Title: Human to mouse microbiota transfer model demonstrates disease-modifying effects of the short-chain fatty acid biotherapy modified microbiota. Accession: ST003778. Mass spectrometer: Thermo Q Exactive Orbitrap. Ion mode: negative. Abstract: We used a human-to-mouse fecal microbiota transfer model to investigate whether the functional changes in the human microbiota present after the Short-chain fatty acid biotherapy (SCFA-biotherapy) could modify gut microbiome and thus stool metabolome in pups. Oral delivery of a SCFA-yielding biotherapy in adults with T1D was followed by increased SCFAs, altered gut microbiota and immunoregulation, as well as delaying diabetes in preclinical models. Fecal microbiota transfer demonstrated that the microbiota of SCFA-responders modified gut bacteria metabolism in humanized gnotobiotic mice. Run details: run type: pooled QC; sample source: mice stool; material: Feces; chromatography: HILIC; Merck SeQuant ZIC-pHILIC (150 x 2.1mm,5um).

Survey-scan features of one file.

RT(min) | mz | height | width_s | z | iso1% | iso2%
10.74 | 123.0448 | 5.2e5 | 5 | - | - | -
10.74 | 150.0556 | 4.9e5 | 22 | - | - | -
10.74 | 118.0293 | 4.7e5 | 18 | - | - | -
10.76 | 188.0350 | 2.6e6 | 14 | - | - | -
10.76 | 187.0609 | 1.7e6 | 33 | - | - | -
10.76 | 123.9019 | 1.6e6 | 185 | - | - | -
10.76 | 435.0794 | 1.4e6 | 14 | - | - | -
10.76 | 508.2175 | 1.1e6 | 8 | - | - | -
10.76 | 114.0558 | 8.6e5 | 29 | - | - | -
10.76 | 224.0924 | 8.3e5 | 33 | - | - | -
10.76 | 217.0353 | 8.0e5 | 6 | - | - | -
10.76 | 268.0199 | 7.2e5 | 20 | - | - | -
10.76 | 197.0563 | 7.1e5 | 23 | - | - | -
10.76 | 157.0616 | 6.8e5 | 16 | - | - | -
10.76 | 169.0173 | 6.7e5 | 12 | - | - | -
10.76 | 115.0034 | 5.5e5 | 35 | - | - | -
10.76 | 136.0400 | 4.1e5 | 35 | - | - | -
10.77 | 164.0643 | 2.3e6 | 30 | - | - | -
10.77 | 147.0308 | 1.9e6 | 27 | - | - | -
10.77 | 215.0823 | 1.6e6 | 16 | - | - | -
10.77 | 142.5426 | 1.4e6 | 10 | - | - | -
10.77 | 432.0595 | 1.3e6 | 16 | - | - | -
10.77 | 362.0624 | 1.3e6 | 12 | - | - | -
10.77 | 389.1555 | 1.1e6 | 30 | - | - | -
10.77 | 368.0982 | 7.0e5 | 24 | - | - | -
10.77 | 384.0932 | 6.5e5 | 5 | - | - | -
10.77 | 399.1507 | 5.7e5 | 13 | - | - | -
10.77 | 213.0406 | 4.8e5 | 27 | - | - | -
10.77 | 373.1716 | 4.7e5 | 7 | - | - | -
10.77 | 184.0976 | 4.6e5 | 13 | - | - | -
10.77 | 164.0020 | 4.3e5 | 9 | - | - | -
10.77 | 92.0653 | 3.9e5 | 22 | - | - | -
10.77 | 333.1279 | 3.9e5 | 9 | - | - | -
10.77 | 121.0293 | 3.5e5 | 10 | - | - | -
10.79 | 274.0927 | 2.5e6 | 42 | - | - | -
10.79 | 150.0789 | 1.9e6 | 15 | - | - | -
10.79 | 438.1031 | 1.8e6 | 15 | - | - | -
10.79 | 476.1180 | 1.3e6 | 12 | - | - | -
10.79 | 270.0702 | 1.3e6 | 19 | - | - | -
10.79 | 125.8996 | 9.1e5 | 262 | - | - | -
10.79 | 332.1215 | 8.2e5 | 12 | - | - | -
10.79 | 308.0807 | 7.1e5 | 21 | - | - | -
10.79 | 278.0961 | 6.8e5 | 23 | - | - | -
10.79 | 463.0867 | 6.8e5 | 17 | - | - | -
10.79 | 162.0627 | 5.9e5 | 5 | - | - | -
10.79 | 341.0870 | 5.8e5 | 55 | - | - | -
10.79 | 94.0296 | 5.4e5 | 27 | - | - | -
10.80 | 229.0283 | 1.7e6 | 22 | - | - | -
10.80 | 111.0197 | 1.5e6 | 14 | - | - | -
10.80 | 297.0612 | 1.3e6 | 34 | - | - | -
10.80 | 244.0191 | 1.1e6 | 14 | - | - | -
10.80 | 496.1072 | 8.9e5 | 13 | - | - | -
10.80 | 428.1185 | 7.0e5 | 14 | - | - | -
10.80 | 192.9976 | 6.7e5 | 14 | - | - | -
10.80 | 144.0450 | 6.4e5 | 17 | - | - | -
10.80 | 322.0926 | 5.6e5 | 17 | - | - | -
10.80 | 140.0493 | 4.2e5 | 27 | - | - | -
10.82 | 153.0289 | 9.2e5 | 18 | - | - | -
10.82 | 188.1005 | 7.5e5 | 29 | - | - | -
10.82 | 225.0765 | 6.3e5 | 14 | - | - | -
10.82 | 330.1666 | 6.1e5 | 18 | - | - | -
10.82 | 310.0924 | 5.1e5 | 12 | - | - | -
10.82 | 132.0450 | 4.6e5 | 17 | - | - | -
10.82 | 286.1065 | 3.6e5 | 6 | - | - | -
10.83 | 206.0087 | 2.7e6 | 8 | - | - | -
10.83 | 272.1252 | 1.7e6 | 23 | - | - | -
10.83 | 535.1532 | 1.3e6 | 10 | - | - | -
10.83 | 194.0568 | 9.5e5 | 15 | - | - | -
10.83 | 93.0449 | 9.1e5 | 28 | - | - | -
10.83 | 165.0659 | 8.4e5 | 23 | - | - | -
10.83 | 180.0663 | 7.3e5 | 16 | - | - | -
10.83 | 232.0720 | 7.0e5 | 12 | - | - | -
10.83 | 325.1143 | 6.8e5 | 29 | - | - | -
10.83 | 242.0666 | 5.8e5 | 36 | - | - | -
10.83 | 96.9597 | 5.7e5 | 15 | - | - | -
10.85 | 282.0286 | 2.7e6 | 15 | - | - | -
10.85 | 307.0646 | 1.9e6 | 10 | - | - | -
10.85 | 434.0743 | 1.8e6 | 13 | - | - | -
10.85 | 398.0540 | 1.2e6 | 12 | - | - | -
10.85 | 351.0550 | 1.1e6 | 15 | - | - | -
10.85 | 264.0735 | 1.0e6 | 24 | - | - | -
10.85 | 473.1424 | 6.6e5 | 10 | - | - | -
10.85 | 184.0327 | 4.6e5 | 14 | - | - | -
10.85 | 189.0767 | 3.9e5 | 36 | - | - | -
10.86 | 289.0553 | 1.6e6 | 15 | - | - | -
10.86 | 339.0923 | 1.2e6 | 21 | - | - | -
10.86 | 169.0504 | 1.1e6 | 18 | - | - | -
10.86 | 318.0826 | 8.4e5 | 15 | - | - | -
10.86 | 475.1288 | 7.6e5 | 11 | - | - | -
10.86 | 363.1284 | 6.3e5 | 9 | - | - | -
10.86 | 292.1398 | 5.8e5 | 15 | - | - | -
10.86 | 305.1077 | 4.4e5 | 11 | - | - | -
10.86 | 384.0932 | 4.2e5 | 10 | - | - | -
10.88 | 433.0879 | 1.1e6 | 11 | - | - | -
10.88 | 293.1138 | 9.2e5 | 34 | - | - | -
10.88 | 371.1170 | 7.3e5 | 16 | - | - | -
10.88 | 203.0664 | 6.8e5 | 18 | - | - | -
10.88 | 123.0556 | 5.4e5 | 30 | - | - | -
10.89 | 288.1087 | 1.6e6 | 45 | - | - | -
10.89 | 131.0347 | 1.1e6 | 15 | - | - | -
10.89 | 246.0518 | 8.0e5 | 14 | - | - | -
10.89 | 534.1689 | 5.4e5 | 8 | - | - | -
10.89 | 138.0558 | 5.3e5 | 11 | - | - | -
10.89 | 403.1230 | 4.5e5 | 13 | - | - | -
10.89 | 165.0552 | 4.2e5 | 11 | - | - | -
10.89 | 111.0450 | 4.0e5 | 15 | - | - | -
10.89 | 119.0498 | 3.1e5 | 8 | - | - | -
10.91 | 304.1033 | 1.1e6 | 46 | - | - | -
10.91 | 128.0714 | 7.9e5 | 15 | - | - | -
10.91 | 223.0825 | 7.4e5 | 14 | - | - | -
10.91 | 220.0721 | 6.6e5 | 16 | - | - | -
10.91 | 369.1404 | 5.7e5 | 15 | - | - | -
10.91 | 232.0541 | 4.9e5 | 15 | - | - | -
10.91 | 215.0657 | 3.8e5 | 5 | - | - | -
10.92 | 218.1111 | 8.0e5 | 13 | - | - | -
10.92 | 248.0772 | 7.8e5 | 25 | - | - | -
10.92 | 276.0973 | 7.0e5 | 13 | - | - | -
10.92 | 211.0721 | 5.8e5 | 20 | - | - | -
10.92 | 255.0504 | 3.4e5 | 33 | - | - | -
10.94 | 166.0543 | 1.5e6 | 259 | - | - | -
10.94 | 227.0408 | 1.1e6 | 15 | - | - | -
10.94 | 194.0930 | 6.5e5 | 15 | - | - | -
10.94 | 150.0418 | 6.2e5 | 17 | - | - | -
10.94 | 227.0663 | 4.9e5 | 10 | - | - | -
10.94 | 163.0399 | 4.5e5 | 18 | - | - | -
10.94 | 256.2361 | 3.9e5 | 20 | - | - | -
10.94 | 436.1239 | 3.8e5 | 9 | - | - | -
10.94 | 257.0779 | 3.7e5 | 15 | - | - | -
10.94 | 197.0818 | 3.3e5 | 30 | - | - | -
10.95 | 299.1362 | 2.7e6 | 15 | - | - | -
10.95 | 392.0978 | 5.6e5 | 14 | - | - | -
10.95 | 538.1261 | 4.7e5 | 11 | - | - | -
10.95 | 329.1016 | 3.5e5 | 5 | - | - | -
10.95 | 196.0284 | 3.2e5 | 5 | - | - | -
10.95 | 282.2516 | 3.0e5 | 62 | - | - | -
10.97 | 305.1250 | 3.0e6 | 16 | - | - | -
10.97 | 267.0963 | 1.2e6 | 36 | - | - | -
10.97 | 365.0985 | 1.0e6 | 15 | - | - | -
10.97 | 130.0506 | 4.6e5 | 15 | - | - | -
10.97 | 339.1309 | 4.3e5 | 13 | - | - | -
10.97 | 198.0767 | 3.6e5 | 6 | - | - | -
10.97 | 291.1082 | 3.2e5 | 8 | - | - | -
10.97 | 173.0453 | 3.0e5 | 6 | - | - | -
10.97 | 210.0877 | 2.7e5 | 7 | - | - | -
10.98 | 146.0457 | 1.8e6 | 33 | - | - | -
10.98 | 563.1387 | 1.0e6 | 25 | - | - | -
10.98 | 323.0774 | 1.0e6 | 25 | - | - | -
10.98 | 261.0614 | 8.1e5 | 34 | - | - | -
10.98 | 114.0194 | 4.1e5 | 14 | - | - | -
10.98 | 251.0554 | 4.0e5 | 9 | - | - | -
10.98 | 299.0748 | 4.0e5 | 11 | - | - | -
10.98 | 245.0771 | 2.8e5 | 6 | - | - | -
10.98 | 141.0191 | 2.8e5 | 14 | - | - | -
10.98 | 216.0974 | 2.8e5 | 10 | - | - | -
10.98 | 221.0299 | 2.8e5 | 13 | - | - | -
10.98 | 358.1133 | 2.7e5 | 9 | - | - | -
11.00 | 256.0937 | 1.1e6 | 60 | - | - | -
11.00 | 175.0245 | 1.1e6 | 16 | - | - | -
11.00 | 230.1028 | 4.7e5 | 36 | - | - | -
11.00 | 283.0934 | 4.4e5 | 19 | - | - | -
11.00 | 275.1130 | 3.8e5 | 22 | - | - | -
11.00 | 382.1355 | 3.1e5 | 15 | - | - | -
11.01 | 397.1607 | 1.0e6 | 29 | 1 | 36 | -
11.01 | 279.0973 | 9.3e5 | 13 | - | - | -
11.01 | 259.0932 | 6.2e5 | 15 | - | - | -
11.01 | 351.1554 | 4.9e5 | 26 | - | - | -
11.01 | 413.1659 | 4.3e5 | 26 | - | - | -
11.01 | 270.1100 | 3.5e5 | 14 | - | - | -
11.01 | 213.0874 | 3.5e5 | 7 | - | - | -
11.03 | 216.0509 | 4.8e5 | 17 | - | - | -
11.03 | 273.0867 | 3.4e5 | 8 | - | - | -
11.03 | 191.0196 | 3.3e5 | 17 | - | - | -
11.03 | 226.0823 | 2.7e5 | 9 | - | - | -
11.04 | 185.0452 | 2.4e6 | 20 | 1 | 10 | -
11.04 | 137.1043 | 2.4e6 | 17 | - | - | -
11.04 | 176.0563 | 1.4e6 | 56 | - | - | -
11.04 | 307.1035 | 8.5e5 | 93 | - | - | -
11.04 | 254.1029 | 8.5e5 | 26 | - | - | -
11.04 | 360.1424 | 7.4e5 | 19 | - | - | -
11.04 | 285.0613 | 5.8e5 | 31 | - | - | -
11.04 | 309.1451 | 4.3e5 | 17 | - | - | -
11.04 | 137.0242 | 3.4e5 | 18 | - | - | -
11.04 | 251.0227 | 3.1e5 | 13 | - | - | -
11.04 | 318.1188 | 2.9e5 | 6 | - | - | -
11.06 | 241.0827 | 5.7e5 | 19 | - | - | -
11.06 | 144.0299 | 5.5e5 | 15 | - | - | -
11.06 | 182.0126 | 4.9e5 | 16 | - | - | -
11.06 | 213.0412 | 3.1e5 | 29 | - | - | -
11.07 | 213.0517 | 3.6e5 | 13 | - | - | -
11.09 | 154.0509 | 1.0e6 | 22 | - | - | -
11.09 | 182.0569 | 9.8e5 | 26 | - | - | -
11.09 | 207.0860 | 5.1e5 | 27 | - | - | -
11.09 | 198.0404 | 3.2e5 | 13 | - | - | -
11.09 | 224.0581 | 3.0e5 | 15 | - | - | -
11.10 | 276.0733 | 1.6e6 | 17 | - | - | -
11.10 | 252.0874 | 6.4e5 | 55 | - | - | -
11.10 | 316.1512 | 5.8e5 | 45 | - | - | -
11.10 | 295.1297 | 3.6e5 | 29 | - | - | -
11.10 | 181.0601 | 3.2e5 | 47 | - | - | -
11.12 | 174.0770 | 2.4e6 | 16 | - | - | -
